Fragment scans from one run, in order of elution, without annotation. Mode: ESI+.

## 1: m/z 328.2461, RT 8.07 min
Strong (>25%) | 133.0961,135.1101,153.1215,165.1219,179.1382,180.0756,181.1168,182.0912,208.0715,210.0869,226.0812,243.0824
Weak (<25%) | 119.0805,121.0954,131.0795,137.0909,139.1053,147.1114,149.0912,149.1277,151.1068,159.1098,161.1267,163.1055,165.0644,169.1170,170.0916,183.0962,195.1316,198.0620,228.0982,244.0862,277.2143,297.1382,298.1426,326.1387

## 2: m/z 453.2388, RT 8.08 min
Strong (>25%) | 226.0822,294.1462,298.1410,322.1410,350.1368
Weak (<25%) | 173.0543,175.1093,194.1124,210.0864,211.0710,227.0853,230.0779,238.0827,239.0880,240.1348,241.1863,244.0923,254.0795,255.1669,266.1493,272.2921,277.2130,281.0782,290.1127,295.1491,297.1553,304.1320,323.1456,332.1257,333.2152,338.1729,351.1410,352.1431,401.2147,407.2337,453.2388

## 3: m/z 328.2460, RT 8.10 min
Strong (>25%) | 182.0914,210.0868
Weak (<25%) | 115.0485,119.0796,121.0960,133.0954,135.0746,139.0692,149.0908,151.1060,155.0799,165.0647,165.1220,166.0683,167.0678,168.0740,168.1328,179.1380,180.0759,180.1410,181.0822,183.0948,192.0762,193.0594,193.1531,195.0630,195.1334,200.1026,207.1714,208.0712,211.0902,228.0980,229.0999,247.2014,277.2139,284.2924

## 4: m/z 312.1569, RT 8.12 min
Strong (>25%) | 182.0915,210.0870,228.0980
Weak (<25%) | 119.0800,121.0956,123.1112,133.0953,135.1109,137.0905,147.1115,149.1273,155.1015,155.1363,161.1272,165.0646,166.0676,167.0567,169.1160,175.1431,180.0753,181.0817,183.0500,183.0948,185.0657,195.0510,208.0718,211.0459,211.0903,212.0502,213.0608,229.0571,229.1015,239.0420,254.2815,284.1615,298.3076

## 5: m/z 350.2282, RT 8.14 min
Strong (>25%) | 154.1537,165.0613,194.1855,200.1597,234.1068
Weak (<25%) | 120.0755,148.1063,173.0642,178.0808,181.0560,194.1121,194.1483,195.1886,198.0886,201.1633,206.1122,208.1002,210.0860,216.0967,221.0538,221.1232,223.0819,235.1405,240.1948,242.2058,248.1208,248.1619,249.0601,251.0780,256.2236,275.1348,279.0738,289.1892,321.2150,322.2193,350.2272

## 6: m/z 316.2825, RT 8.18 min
Strong (>25%) | 121.0957,123.1112,133.0952,137.1258,167.0548,183.0938,211.0461,219.1703,243.0874,254.2802,255.2288,271.0838,298.3069
Weak (<25%) | 119.0798,135.1108,137.0888,145.0957,147.1115,149.0905,155.1005,159.1122,160.0703,161.1273,163.0448,163.1430,169.1163,172.1277,182.0928,183.1327,191.1746,195.0498,217.1896,246.1243,256.2327,261.2173,289.0943

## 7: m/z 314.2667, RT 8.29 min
Strong (>25%) | 119.0800,121.0961,133.0954,135.1104,155.1013,237.0986,240.2656,255.2280,261.2182,296.2936
Weak (<25%) | 123.1125,135.0751,139.0705,147.1113,149.0900,149.1275,151.1065,159.0147,165.1214,167.1379,169.1184,173.1282,175.1429,179.1383,182.0921,183.0869,183.1324,210.0868,219.1695,238.1001,243.2071,247.2015,248.2044,262.2228,277.2118,297.2940

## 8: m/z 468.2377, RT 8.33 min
Strong (>25%) | 262.1198,274.1200,366.1684
Weak (<25%) | 141.9534,156.0957,158.0548,166.0811,170.1120,171.0749,188.1383,197.0543,198.0874,218.1122,221.1235,228.0974,234.0871,246.1086,248.1389,260.1023,263.1231,264.1236,275.1240,276.1340,277.1406,277.2134,288.1357,309.1599,320.1270,320.1484,322.1428,347.2311,348.1587,349.1626,352.1889,367.1711,393.0841

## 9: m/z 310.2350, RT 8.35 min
Strong (>25%) | 147.1107,151.1061,159.0147,193.1171,247.2014,275.1986,291.1923,293.2086
Weak (<25%) | 121.0949,125.0910,131.0801,133.0943,135.0746,135.1111,145.0950,149.0905,149.1270,155.1004,161.1261,163.1055,165.1227,167.0547,179.1378,193.1539,194.1178,195.1318,210.0877,220.1253,237.8753,259.2014,261.2191,263.0784,277.2120,289.0679,296.2911,308.2183

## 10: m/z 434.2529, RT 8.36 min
Strong (>25%) | 172.0707,228.1342,240.1346,264.1200,332.1837
Weak (<25%) | 141.9517,171.0747,184.0699,197.0545,198.0287,200.1019,210.0873,221.1243,228.0984,229.1359,238.1771,241.1384,242.1508,242.1690,244.0931,246.1086,251.2088,258.1090,265.1238,276.1337,277.1674,277.1866,286.1394,286.1773,288.1565,309.0900,312.1574,314.1732,315.1760,333.1864,334.1900

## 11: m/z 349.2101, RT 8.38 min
Strong (>25%) | 148.1068,194.1861,321.2147,349.2105
Weak (<25%) | 148.0700,160.0452,160.1071,175.1162,176.1028,178.0568,179.0775,188.0402,190.1187,192.1326,194.1107,199.0701,200.0741,205.0668,206.0639,207.1438,208.2016,217.1309,219.1452,220.1064,221.1145,227.0670,235.1401,243.1824,245.1948,246.1329,247.1395,249.1561,275.2100,289.1883,293.1473,322.2185

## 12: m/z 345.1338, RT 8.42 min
Strong (>25%) | 148.1066,235.1394,249.1562,289.1885,296.2919,321.2152
Weak (<25%) | 121.0958,150.1235,155.1013,160.0454,160.1073,175.1192,176.1015,178.0571,179.0770,187.1170,188.0411,192.1334,194.9354,199.0705,200.1591,205.0679,217.1287,219.1454,221.1174,227.0654,240.2291,243.1819,245.1965,246.1337,247.1397,255.1193,275.2108,293.1478,297.2960,322.2191

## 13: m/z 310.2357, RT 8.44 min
Strong (>25%) | 163.1069,167.0552,181.1173,247.2021,275.1977
Weak (<25%) | 119.0802,121.0964,131.0796,133.0951,135.1108,145.0953,147.0746,147.1113,149.0905,151.1057,153.1229,155.1015,159.0149,159.1120,165.0863,165.1221,168.0592,169.1167,177.1222,179.1020,179.1390,182.1195,183.1333,185.0661,193.1169,205.1184,207.1689,248.2049,276.2001,291.1949,293.2092

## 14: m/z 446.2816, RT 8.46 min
Strong (>25%) | 354.2177,446.2826
Weak (<25%) | 155.1013,157.1272,172.1072,176.1012,188.1390,197.0449,198.0881,211.1418,230.1860,234.1452,235.1411,241.1517,251.1713,254.1500,255.1559,256.1670,261.1189,269.1859,284.1996,287.2091,289.1876,291.2031,301.2269,306.9727,327.0659,336.1541,340.1513,347.2329,351.1852,355.2212,356.2156,357.2181,363.0394,365.0355

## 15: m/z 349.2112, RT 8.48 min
Strong (>25%) | 148.1068,246.1322,321.2153,349.2106
Weak (<25%) | 131.0536,160.1070,175.1179,176.1017,177.1332,179.0763,180.1333,187.1174,190.1180,192.1339,194.1864,199.0702,200.0743,207.1447,219.1449,220.1075,221.1138,227.0666,228.0697,235.1405,240.1920,243.1830,245.1984,247.1389,249.1563,263.1350,275.1361,275.2090,289.1878,293.1472,294.1511,322.2183

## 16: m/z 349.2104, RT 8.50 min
Strong (>25%) | 321.2155,349.2103
Weak (<25%) | 124.0696,131.0542,147.0490,148.1063,152.1378,158.0909,160.1068,162.1232,175.1171,176.1013,179.0776,190.1176,192.1343,202.1191,204.1342,207.1450,208.1287,219.0763,219.1447,235.1399,236.1436,245.1973,246.0877,246.1330,247.1379,248.1254,249.1574,262.1315,263.1366,265.1514,275.2090,289.1880,293.1473,322.2187

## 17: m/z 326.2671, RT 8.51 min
Strong (>25%) | 167.0552,185.0661,195.0504,280.1417
Weak (<25%) | 119.0792,121.0952,123.1107,133.0953,137.0891,139.0693,147.1114,151.1069,156.0963,165.0853,165.1232,168.0583,181.0705,181.1179,181.1644,182.1681,186.0694,194.0662,196.0547,200.1241,212.0775,213.0616,213.0804,213.1555,214.0639,224.0771,227.1708,245.2232,262.1306,263.1350,277.1323,281.1446

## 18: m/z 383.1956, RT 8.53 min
Strong (>25%) | 235.1404,327.1330,355.2003,356.2034,383.1952
Weak (<25%) | 131.0448,148.1066,160.1079,175.1175,179.0760,182.0913,190.0798,190.1171,194.1855,206.0642,207.1448,211.1180,222.1808,232.1286,233.1259,236.0761,236.1427,251.1140,253.1310,267.1116,277.1689,279.1816,280.1183,281.1230,283.1416,297.1215,299.1378,309.1208,309.1940,323.1732,328.1360

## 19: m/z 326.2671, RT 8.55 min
Strong (>25%) | 167.0552,181.1653,185.0654,195.0509,196.0916,227.1714,280.1407,282.2763
Weak (<25%) | 121.0956,123.1102,133.0953,135.0752,135.1099,137.0900,139.0695,147.1109,149.0909,149.1267,151.1067,161.1278,162.8276,163.1428,165.1219,165.1564,179.1385,182.1683,189.1589,193.1526,194.0686,195.1334,197.0949,215.8849,228.1743,247.2014,262.1305,277.2141

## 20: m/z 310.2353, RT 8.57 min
Strong (>25%) | 247.2024
Weak (<25%) | 119.0808,121.0959,127.1054,131.0797,133.0965,135.1110,137.0907,145.0956,147.1116,149.0905,150.0942,151.0700,151.1050,159.0152,159.1116,161.1271,163.1065,164.1105,165.1220,169.1181,177.0870,177.1217,179.1381,181.1165,191.1017,193.1538,195.1333,209.1040,229.1915,237.0990,248.2059,249.2097,275.1982,276.2010,293.2078

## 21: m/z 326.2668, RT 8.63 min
Strong (>25%) | 119.0802,121.0581,131.0788,133.0960,135.1101,147.1111,149.0901,149.1276,153.1214,161.1264,163.1060,163.1426,164.1385,165.0840,165.1223,167.0553,169.1159,175.1444,179.1377,181.1650,190.8354,193.1546,195.0873,195.1335,210.0864,223.0831,227.1714,230.0913,238.2484,245.2229,247.2018,249.2161,251.1145,277.2145,280.1411,282.2770

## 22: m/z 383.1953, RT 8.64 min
Strong (>25%) | 235.1403,327.1315,355.2005,383.1958
Weak (<25%) | 148.1066,160.1075,176.1014,179.0765,190.1177,206.0655,208.1286,209.1026,211.1185,222.1810,224.1387,228.1712,232.1289,233.1246,236.0758,236.1429,253.1292,257.1245,262.1281,264.1446,269.1252,277.1677,279.1830,280.1188,281.1237,283.1414,283.2600,309.1207,309.1942,323.1730,328.1355,356.2032

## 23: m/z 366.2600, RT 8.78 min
Strong (>25%) | 320.2536
Weak (<25%) | 133.0957,163.1427,164.0651,180.9751,182.0914,182.9550,190.0795,194.1102,194.9541,195.9540,196.9713,206.1131,208.1273,208.1652,222.1817,228.0985,237.0954,238.0817,244.7883,248.1113,249.1138,261.0165,268.2594,270.2407,280.1500,308.2913,309.2759,310.2798,310.3053,318.2359,321.2578,322.2612,324.3237,341.1852,366.2601

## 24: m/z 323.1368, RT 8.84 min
Strong (>25%) | 221.0668,222.0736,249.0626
Weak (<25%) | 121.0954,123.1116,133.0950,135.1112,147.1113,151.1066,161.1271,164.1381,167.0552,168.0578,169.0708,175.1436,185.0663,195.0504,223.0782,245.2232,250.0657,251.0692,263.2355,267.0735,268.0767,310.3084

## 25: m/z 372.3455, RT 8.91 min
Strong (>25%) | 283.2608
Weak (<25%) | 144.0748,145.0778,149.1281,156.0756,156.0960,157.0814,158.0906,165.1406,209.2058,210.0050,212.1393,213.1433,226.1543,227.1694,255.2290,268.2609,284.2634,285.2658,308.2922,323.2345,324.3232,324.3612,325.3282,342.1887

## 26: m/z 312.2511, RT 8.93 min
Strong (>25%) | 196.0699,210.0867,247.2028,255.2287
Weak (<25%) | 121.0957,123.1113,131.0799,133.0957,135.0748,135.1114,137.0904,145.0959,147.1125,149.0906,151.1067,155.1007,155.1373,159.0144,163.1066,165.1222,168.8623,172.1276,179.1376,183.1317,189.1597,193.1526,215.8595,238.0834,240.0974,248.2057,259.2013,263.0799,268.2967,275.1982,277.2103,293.2089

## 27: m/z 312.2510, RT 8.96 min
Strong (>25%) | 155.1013,247.2020,261.2185,275.1974,277.2136,279.2291,293.2088,295.2233
Weak (<25%) | 141.1219,154.1175,155.1380,165.1222,169.1174,170.1122,172.1279,179.1382,193.1536,231.2071,233.1868,243.2062,248.2055,249.2178,255.2280,259.2015,265.2124,276.2016,278.2161,278.2452,280.2326,292.2240,293.1259,294.2122,294.2403,296.2552,310.2341,310.3081

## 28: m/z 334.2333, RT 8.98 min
Strong (>25%) | 235.0830,236.0891,263.0779
Weak (<25%) | 148.1059,155.9908,159.0170,162.0495,163.0532,164.8695,167.0576,171.0962,173.0647,178.1538,185.0669,194.1107,201.1213,210.8746,220.1283,221.1253,229.1291,237.0955,240.2643,241.2671,249.8288,254.8628,258.0327,264.0829,265.1305,267.8404,277.8351,279.1347,281.0901,291.1469,307.2001,331.2107,332.3290

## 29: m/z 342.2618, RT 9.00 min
Strong (>25%) | 121.0958,123.1109,133.0954,135.1111,147.1117,149.1268,151.1062,155.1011,159.1113,167.1376,173.1266,181.1645,195.1799,219.2064,227.1714,233.2225,240.2281,241.1875,243.2069,245.2230,261.2178,265.1306,283.2606,340.3554
Weak (<25%) | 109.0960,131.0795,137.0902,139.1065,145.0949,161.1271,163.1056,163.1437,169.1176,175.1425,177.1580,228.1747

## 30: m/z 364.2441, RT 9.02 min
Strong (>25%) | 318.2387,320.2542,324.3250,364.2442
Weak (<25%) | 135.0760,163.0702,169.0122,172.0714,176.0644,178.9598,180.9742,182.0335,186.0882,191.0774,194.1099,194.9546,196.9705,199.1656,200.0655,201.0692,206.1112,218.0776,222.1051,223.1414,247.0822,249.0635,251.1357,256.2289,264.1177,283.2608,316.1651,319.2421,321.2568,323.2225,324.3567,337.2091

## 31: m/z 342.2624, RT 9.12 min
Strong (>25%) | 121.0952,133.0952,135.1109,145.0943,147.1114,149.0908,149.1271,153.1226,155.1004,159.1113,161.1267,163.1070,163.1435,165.1216,167.1373,173.1271,177.1600,179.1378,219.2065,240.2292,243.2066,244.2109,261.2179,263.2339,283.2604,340.3563
Weak (<25%) | 119.0812,123.1112,135.0744,142.1165,181.1549,187.1438,233.2225,245.2247,251.2339,279.2295

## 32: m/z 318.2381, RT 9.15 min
Strong (>25%) | 130.0592,155.9896,158.0051,158.0544,170.0058,172.0702,186.1231,214.1181,219.1707,255.2301
Weak (<25%) | 125.0893,133.0954,133.9237,140.9820,149.1273,151.1070,161.1263,162.0857,168.1333,169.1174,169.1508,175.9955,181.0148,183.9959,186.1422,191.1377,200.1027,212.1973,220.1263,221.0649,231.9767,256.2314,261.2180,296.3309,298.2701,318.2374

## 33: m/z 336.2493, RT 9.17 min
Strong (>25%) | 220.1264,222.0748,265.0946
Weak (<25%) | 135.1110,165.1227,167.0552,168.1320,172.8564,178.1545,179.1386,185.0664,194.0785,195.0512,195.0865,204.1347,206.1112,211.0816,221.0674,221.1300,222.1349,223.0789,232.1089,234.1425,235.0844,237.0981,241.1862,247.0836,263.0788,266.0973,278.2448,281.0864,292.2212,295.2715,307.1976,332.3275,334.2321

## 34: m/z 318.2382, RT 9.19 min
Strong (>25%) | 133.9254,142.1176,154.9973,155.9904,169.0142,169.1182,172.1295,173.0084,219.1716,226.2111,235.2016,255.2296,256.2592,318.2400
Weak (<25%) | 109.0960,121.0940,123.1115,135.9194,147.1111,159.1118,169.9800,171.9986,173.1273,175.1068,178.0798,186.1408,214.1747,217.1890,231.8666,237.0035,254.2453,256.1678,270.2391,272.1168,274.1558,276.1000

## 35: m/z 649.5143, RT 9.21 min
Strong (>25%) | 220.1265,318.2380,336.2490
Weak (<25%) | 151.0916,165.1072,171.1433,180.0940,194.1102,206.1095,208.1263,221.1302,234.1425,236.1231,261.2186,275.1977,277.2131,279.2297,296.2569,319.2429,320.2512,332.2174,333.2231,334.2328,335.2344,336.2159,337.2525,338.2291,338.2581,341.2422,349.1693,350.1749,350.2295,351.2332,352.2441,364.2427,366.2590

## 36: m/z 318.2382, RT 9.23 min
Strong (>25%) | 121.0962,133.0953,155.1021,155.9895,172.1279,183.9973,219.1710,255.2282,318.2385
Weak (<25%) | 131.0790,135.1104,140.9813,145.0953,147.0770,147.1114,149.1264,150.1212,154.9966,157.9863,163.1082,167.1380,169.0594,169.1206,172.0210,184.0375,196.0728,220.1737,228.8608,233.8518,237.0160,244.0447,246.1272,256.2339,257.2655,261.2229,306.1094

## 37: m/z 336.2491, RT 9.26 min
Strong (>25%) | 220.1269
Weak (<25%) | 121.0939,154.1169,164.8676,167.0545,181.1180,189.0131,194.0920,195.1350,197.1464,205.0097,206.1097,208.1284,213.0597,221.1299,222.0845,222.1299,223.0789,227.0659,234.1432,240.2667,246.2261,248.1612,250.2493,261.2174,265.0933,275.2343,278.2457,279.2280,279.2467,280.2582,295.2726,305.2101,307.1996,334.2326,336.2480

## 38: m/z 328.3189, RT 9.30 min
Strong (>25%) | 186.2170,311.2925,326.3762
Weak (<25%) | 119.0799,121.0952,123.1113,133.0957,135.1108,136.1138,137.0901,137.1275,145.0962,147.1120,149.1265,151.1060,153.0867,154.1174,161.1278,165.1233,175.1426,179.0802,179.1384,184.2020,187.2201,193.1541,215.8859,219.2068,243.8817,245.2229,247.2037,310.3081,312.2954,313.2979

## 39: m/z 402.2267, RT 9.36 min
Strong (>25%) | 214.0820,232.0930,272.1622,300.1572
Weak (<25%) | 171.0756,172.0708,184.0709,186.0862,212.0330,215.0850,216.0970,226.0825,226.1551,230.0771,231.0837,233.0963,240.1348,242.0784,242.1871,244.0936,245.0971,248.0101,254.1511,258.1108,273.1651,282.1467,283.2610,284.2640,296.2918,298.1416,299.1444,301.1601,302.1621,311.2925,339.1495,399.2662

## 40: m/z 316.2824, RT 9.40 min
Strong (>25%) | 255.2287,298.2715
Weak (<25%) | 106.0802,116.0654,123.1115,133.0961,135.1108,137.1274,141.0842,146.0527,147.1114,149.1276,153.1233,154.1180,154.9968,155.1009,159.1125,161.1264,163.1429,166.0709,168.9764,169.0132,169.1176,175.1412,179.1379,183.9983,185.0091,215.0752,219.1690,220.1722,225.0399,254.2446,256.2320,256.2593,299.2750,300.2806

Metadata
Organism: Aspergillus terreus
MS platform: impact II
Strain: NIH2624
Extract: butanol
Method: impact II
Medium: YPD
Project: Aspergillus terreus NIH2624 in different media
